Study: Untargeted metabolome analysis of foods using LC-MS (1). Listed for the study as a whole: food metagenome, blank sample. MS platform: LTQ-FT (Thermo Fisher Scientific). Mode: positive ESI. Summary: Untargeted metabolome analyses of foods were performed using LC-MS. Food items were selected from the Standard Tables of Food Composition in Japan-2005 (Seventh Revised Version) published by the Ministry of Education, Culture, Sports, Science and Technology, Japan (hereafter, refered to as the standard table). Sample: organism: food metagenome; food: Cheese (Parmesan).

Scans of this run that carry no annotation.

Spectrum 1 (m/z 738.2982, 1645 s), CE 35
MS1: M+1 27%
**+++ (over 20%)** 720.149
**++ (5 to 20%)** 481.819, 499.177, 517.318, 721.128
**+ (up to 5%)** 497.088, 535.148

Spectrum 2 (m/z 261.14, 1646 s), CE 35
**+++ (over 20%)** 243.167
**++ (5 to 20%)** 129.098, 147.003

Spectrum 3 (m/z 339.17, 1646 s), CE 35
**+++ (over 20%)** 175.145, 279.149, 280.194, 304.258, 321.207, 322.176
**++ (5 to 20%)** 114.893, 158.080, 166.056, 261.104, 293.218, 297.349, 305.256, 332.966

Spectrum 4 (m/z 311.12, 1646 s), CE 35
**+++ (over 20%)** 182.099
**++ (5 to 20%)** 165.056, 293.069, 294.262

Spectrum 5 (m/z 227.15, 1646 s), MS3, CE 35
**+++ (over 20%)** 116.022, 209.079
**++ (5 to 20%)** 181.144
**+ (up to 5%)** 145.903

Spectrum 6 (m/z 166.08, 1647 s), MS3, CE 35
**+++ (over 20%)** 120.030, 148.915

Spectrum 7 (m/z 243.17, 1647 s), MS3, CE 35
**+++ (over 20%)** 197.133, 224.994
**++ (5 to 20%)** 129.015, 132.030

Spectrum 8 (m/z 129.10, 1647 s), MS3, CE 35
**+++ (over 20%)** 83.865, 100.890

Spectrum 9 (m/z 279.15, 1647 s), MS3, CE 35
**+++ (over 20%)** 170.905, 187.965, 233.216, 261.112
**++ (5 to 20%)** 115.050, 189.915, 220.321

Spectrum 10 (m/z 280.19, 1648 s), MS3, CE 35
**+++ (over 20%)** 234.125, 262.071
**++ (5 to 20%)** 98.469, 115.940, 146.809

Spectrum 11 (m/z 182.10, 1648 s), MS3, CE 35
**+++ (over 20%)** 164.947
**++ (5 to 20%)** 136.061

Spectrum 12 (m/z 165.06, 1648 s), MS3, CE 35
**+++ (over 20%)** 123.012, 146.932
**++ (5 to 20%)** 119.080

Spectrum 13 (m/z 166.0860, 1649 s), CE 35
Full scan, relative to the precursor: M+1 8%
**+++ (over 20%)** 119.960
**++ (5 to 20%)** 148.986

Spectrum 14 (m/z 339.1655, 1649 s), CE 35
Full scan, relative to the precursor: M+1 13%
**+++ (over 20%)** 157.983, 175.151, 279.147, 280.172, 304.259, 305.154, 321.175, 322.184
**++ (5 to 20%)** 115.062, 166.001, 182.134, 261.116, 276.135, 333.353

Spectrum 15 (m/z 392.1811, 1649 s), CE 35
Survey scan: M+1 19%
**+++ (over 20%)** 166.038, 227.100
**++ (5 to 20%)** 120.018
**+ (up to 5%)** 383.880

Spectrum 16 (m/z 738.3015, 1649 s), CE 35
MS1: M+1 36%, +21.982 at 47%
**+++ (over 20%)** 290.025, 389.109, 516.854, 517.651, 535.115, 657.969, 685.554, 720.028, 720.704, 721.584
**++ (5 to 20%)** 334.713

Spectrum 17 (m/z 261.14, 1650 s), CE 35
**+++ (over 20%)** 243.079
**++ (5 to 20%)** 129.022

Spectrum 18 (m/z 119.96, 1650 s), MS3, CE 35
**+++ (over 20%)** 93.025, 102.985

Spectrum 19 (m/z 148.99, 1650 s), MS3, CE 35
**+++ (over 20%)** 130.959

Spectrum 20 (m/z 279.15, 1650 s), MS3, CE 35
**+++ (over 20%)** 115.000, 220.125, 233.178, 261.125
**++ (5 to 20%)** 142.983, 218.127

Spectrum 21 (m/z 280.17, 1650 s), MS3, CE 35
**+++ (over 20%)** 115.801, 147.074, 181.980, 234.256, 262.209
**++ (5 to 20%)** 164.000, 252.409
**+ (up to 5%)** 173.899

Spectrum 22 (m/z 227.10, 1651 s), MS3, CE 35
**+++ (over 20%)** 209.146
**++ (5 to 20%)** 115.993, 181.022, 191.279

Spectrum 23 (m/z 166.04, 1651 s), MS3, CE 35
**+++ (over 20%)** 119.998
**++ (5 to 20%)** 149.072

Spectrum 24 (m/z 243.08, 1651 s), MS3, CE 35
**+++ (over 20%)** 197.035, 225.062
**++ (5 to 20%)** 129.065, 131.915

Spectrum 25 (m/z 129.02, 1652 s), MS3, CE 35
**+++ (over 20%)** 83.917, 101.135

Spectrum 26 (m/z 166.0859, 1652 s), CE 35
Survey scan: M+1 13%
**+++ (over 20%)** 119.948
**++ (5 to 20%)** 148.982

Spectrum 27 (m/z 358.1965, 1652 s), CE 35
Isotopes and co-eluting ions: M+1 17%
**+++ (over 20%)** 227.139

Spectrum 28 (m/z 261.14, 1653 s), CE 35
**+++ (over 20%)** 243.041
**++ (5 to 20%)** 128.999

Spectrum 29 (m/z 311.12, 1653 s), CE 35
**+++ (over 20%)** 165.042, 182.067
**++ (5 to 20%)** 136.072, 293.348, 294.344

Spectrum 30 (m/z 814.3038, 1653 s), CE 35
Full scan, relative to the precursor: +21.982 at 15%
**+++ (over 20%)** 464.674, 648.990

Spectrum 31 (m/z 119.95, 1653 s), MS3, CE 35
**+++ (over 20%)** 93.022, 102.954
**++ (5 to 20%)** 78.991

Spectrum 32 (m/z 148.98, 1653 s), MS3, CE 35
**+++ (over 20%)** 130.965
**++ (5 to 20%)** 133.586

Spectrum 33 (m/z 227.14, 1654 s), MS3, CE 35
**+++ (over 20%)** 209.011
**++ (5 to 20%)** 115.975, 181.037

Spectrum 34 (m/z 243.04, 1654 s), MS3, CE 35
**+++ (over 20%)** 197.073, 225.031
**++ (5 to 20%)** 129.105, 131.966

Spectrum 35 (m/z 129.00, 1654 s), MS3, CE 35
**+++ (over 20%)** 84.042, 101.059

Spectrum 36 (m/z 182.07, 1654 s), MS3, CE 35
**+++ (over 20%)** 164.981
**++ (5 to 20%)** 136.025

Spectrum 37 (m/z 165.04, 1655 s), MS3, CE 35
**+++ (over 20%)** 118.985, 123.013, 146.985
**++ (5 to 20%)** 156.189

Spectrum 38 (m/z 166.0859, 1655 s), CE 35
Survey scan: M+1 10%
**+++ (over 20%)** 119.943
**++ (5 to 20%)** 148.895

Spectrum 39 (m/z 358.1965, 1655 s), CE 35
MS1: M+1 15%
**+++ (over 20%)** 227.064
**++ (5 to 20%)** 132.097

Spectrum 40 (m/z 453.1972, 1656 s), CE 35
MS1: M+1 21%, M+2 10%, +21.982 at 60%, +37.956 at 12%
**+++ (over 20%)** 227.175
**++ (5 to 20%)** 181.044, 435.359
**+ (up to 5%)** 209.002

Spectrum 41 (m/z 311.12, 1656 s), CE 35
**+++ (over 20%)** 182.022
**++ (5 to 20%)** 165.020, 294.198
**+ (up to 5%)** 136.114, 293.131

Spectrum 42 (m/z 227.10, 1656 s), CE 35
**+++ (over 20%)** 209.023
**++ (5 to 20%)** 115.911, 181.073

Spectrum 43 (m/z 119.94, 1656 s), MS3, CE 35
**+++ (over 20%)** 55.058, 93.068, 102.825
**++ (5 to 20%)** 90.925

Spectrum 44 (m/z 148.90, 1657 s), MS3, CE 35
**+++ (over 20%)** 131.055
**++ (5 to 20%)** 121.048

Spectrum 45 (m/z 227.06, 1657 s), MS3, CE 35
**+++ (over 20%)** 116.001, 181.062, 209.074

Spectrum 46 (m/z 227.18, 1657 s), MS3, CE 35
**+++ (over 20%)** 115.931, 209.056
**++ (5 to 20%)** 181.073

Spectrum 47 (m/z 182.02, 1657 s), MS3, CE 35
**+++ (over 20%)** 164.985
**++ (5 to 20%)** 136.072

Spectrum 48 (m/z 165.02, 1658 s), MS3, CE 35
**+++ (over 20%)** 146.910
**++ (5 to 20%)** 118.881, 122.995

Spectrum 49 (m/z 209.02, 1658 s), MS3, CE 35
**+++ (over 20%)** 181.032

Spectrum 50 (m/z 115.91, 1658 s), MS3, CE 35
**+++ (over 20%)** 69.964

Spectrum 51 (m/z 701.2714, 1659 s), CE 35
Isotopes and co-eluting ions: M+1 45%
**+++ (over 20%)** 373.762, 453.201, 475.034, 681.714, 683.630

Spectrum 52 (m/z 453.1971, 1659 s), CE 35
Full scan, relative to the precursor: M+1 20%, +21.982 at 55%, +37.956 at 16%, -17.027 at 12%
**+++ (over 20%)** 227.161
**++ (5 to 20%)** 209.058, 435.058

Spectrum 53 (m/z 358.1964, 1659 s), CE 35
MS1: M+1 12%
**+++ (over 20%)** 227.114
**+ (up to 5%)** 131.989

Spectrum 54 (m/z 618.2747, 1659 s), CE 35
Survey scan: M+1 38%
**+++ (over 20%)** 392.149, 431.123, 453.300, 505.475, 537.932, 583.247, 600.284

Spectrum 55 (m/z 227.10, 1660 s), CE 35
**+++ (over 20%)** 209.035
**++ (5 to 20%)** 115.988, 180.972

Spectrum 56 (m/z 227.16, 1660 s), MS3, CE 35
**+++ (over 20%)** 209.156
**++ (5 to 20%)** 115.990, 180.903

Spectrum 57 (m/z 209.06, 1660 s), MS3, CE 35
**+++ (over 20%)** 181.046

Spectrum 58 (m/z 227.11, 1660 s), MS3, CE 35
**+++ (over 20%)** 209.147
**++ (5 to 20%)** 115.986, 181.060

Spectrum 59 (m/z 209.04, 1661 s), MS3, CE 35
**+++ (over 20%)** 181.089

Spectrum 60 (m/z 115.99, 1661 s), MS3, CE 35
**+++ (over 20%)** 69.950
